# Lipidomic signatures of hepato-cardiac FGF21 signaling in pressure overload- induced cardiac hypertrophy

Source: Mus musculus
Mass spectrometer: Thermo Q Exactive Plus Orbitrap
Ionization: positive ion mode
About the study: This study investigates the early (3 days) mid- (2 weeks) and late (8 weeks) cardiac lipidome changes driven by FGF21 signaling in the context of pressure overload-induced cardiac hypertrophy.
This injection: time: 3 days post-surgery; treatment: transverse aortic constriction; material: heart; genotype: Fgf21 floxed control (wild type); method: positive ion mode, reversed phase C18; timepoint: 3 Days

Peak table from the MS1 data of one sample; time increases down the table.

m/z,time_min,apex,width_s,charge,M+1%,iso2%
842.6054,7.62,1.8e5,11,-,-,-
158.1538,7.62,1.6e5,68,-,-,-
736.5284,7.62,1.6e5,30,-,-,-
176.1279,7.62,1.2e5,18,-,-,-
452.3941,7.62,9.7e4,28,-,-,-
747.6044,7.65,4.9e5,9,-,-,-
575.5033,7.65,4.0e5,9,1,35,-
519.7136,7.65,2.5e5,11,3,82,-
195.1224,7.65,1.7e5,15,-,-,-
779.0684,7.65,1.6e5,13,2,84,-
334.1853,7.65,8.7e4,20,-,-,-
168.1017,7.65,8.4e4,61,-,-,-
158.1650,7.65,8.2e4,33,-,-,-
866.6366,7.69,5.1e5,15,1,52,-
150.1276,7.69,1.9e5,52,-,-,-
389.3964,7.69,1.3e5,72,-,-,-
1433.0382,7.69,1.1e5,8,-,-,-
438.2974,7.69,9.2e4,19,-,-,-
179.1064,7.69,9.0e4,64,-,-,-
219.1377,7.69,8.1e4,14,-,-,-
297.2419,7.69,8.0e4,31,-,-,-
526.2924,7.71,1.4e6,10,1,26,-
508.2818,7.71,1.3e6,11,1,30,-
849.6469,7.71,1.1e6,11,-,-,-
385.2729,7.71,5.3e5,8,1,22,-
364.2604,7.71,4.4e5,10,1,30,-
1494.0884,7.71,3.8e5,12,1,81,-
187.2559,7.71,2.0e5,7,-,-,-
763.5466,7.71,1.7e5,8,-,-,-
371.3149,7.71,1.7e5,49,-,-,-
747.8508,7.71,1.4e5,8,-,-,-
286.3099,7.71,1.2e5,39,-,-,-
189.3666,7.71,1.1e5,6,-,-,-
187.2537,7.71,9.3e4,8,-,-,-
425.4903,7.71,8.7e4,37,-,-,-
189.3650,7.71,8.6e4,7,-,-,-
284.3306,7.71,8.0e4,50,-,-,-
770.5089,7.74,1.7e6,16,1,47,11
641.5502,7.74,3.9e5,10,1,40,-
730.5167,7.74,3.7e5,8,1,37,-
656.5236,7.74,2.4e5,8,-,-,-
863.6632,7.74,2.2e5,10,-,-,-
770.5692,7.74,2.1e5,19,-,-,-
762.5418,7.74,2.1e5,21,-,-,-
391.2836,7.74,2.1e5,62,-,-,-
910.6304,7.74,1.9e5,14,1,67,-
749.1945,7.74,1.7e5,7,-,-,-
726.5806,7.74,1.3e5,13,-,-,-
161.1071,7.74,1.1e5,74,-,-,-
606.5084,7.74,8.9e4,8,-,-,-
256.2629,7.74,7.2e4,34,-,-,-
786.4838,7.75,1.6e5,13,-,-,-
290.1592,7.75,9.3e4,65,-,-,-
267.1586,7.75,8.8e4,30,-,-,-
330.3361,7.75,7.4e4,47,-,-,-
591.5348,7.75,7.3e4,10,-,-,-
824.6268,7.77,3.9e5,15,1,52,-
918.6044,7.77,2.0e5,10,-,-,-
228.1955,7.77,1.2e5,65,-,-,-
769.6198,7.77,9.4e4,6,-,-,-
165.1465,7.77,8.6e4,25,-,-,-
286.2371,7.77,7.4e4,12,-,-,-
542.5657,7.77,6.9e4,52,-,-,-
802.5734,7.79,1.8e5,8,1,71,-
484.3839,7.79,1.7e5,71,-,-,-
182.1650,7.79,1.3e5,38,-,-,-
771.5732,7.79,1.3e5,19,-,-,-
827.5602,7.79,1.2e5,8,-,-,-
634.5411,7.79,1.0e5,33,-,-,-
244.1903,7.79,7.3e4,30,-,-,-
170.1173,7.79,6.6e4,5,-,-,-
843.5841,7.81,3.2e5,15,1,47,-
702.5888,7.81,1.5e5,6,1,45,-
913.6628,7.81,1.5e5,9,1,47,-
362.2167,7.81,1.2e5,46,-,-,-
556.5294,7.81,1.1e5,4,-,-,-
815.5752,7.81,1.0e5,6,-,-,-
885.6327,7.81,8.8e4,5,-,-,-
284.1697,7.81,7.3e4,44,-,-,-
282.2786,7.81,7.1e4,58,-,-,-
171.1853,7.82,8.3e5,12,-,-,-
627.5343,7.82,3.8e5,14,1,43,-
153.1384,7.82,2.5e5,75,-,-,-
300.2011,7.82,1.4e5,35,-,-,-
879.6569,7.82,1.3e5,6,-,-,-
871.6158,7.82,1.1e5,13,1,79,-
327.0076,7.82,9.6e4,63,-,-,-
540.5345,7.82,9.1e4,14,-,-,-
927.6782,7.82,8.6e4,5,-,-,-
242.2586,7.82,7.2e4,30,-,-,-
392.2869,7.82,7.1e4,50,-,-,-
1490.0555,7.83,7.2e5,9,1,97,45
716.5590,7.83,5.4e5,16,1,54,-
637.5190,7.83,2.5e5,9,1,62,-
210.1962,7.83,2.4e5,115,-,-,-
180.1017,7.83,8.0e4,33,-,-,-
194.1173,7.85,5.0e5,40,-,-,-
800.5192,7.85,3.2e5,11,1,50,-
865.6424,7.85,2.3e5,10,-,-,-
399.2501,7.85,1.4e5,71,-,-,-
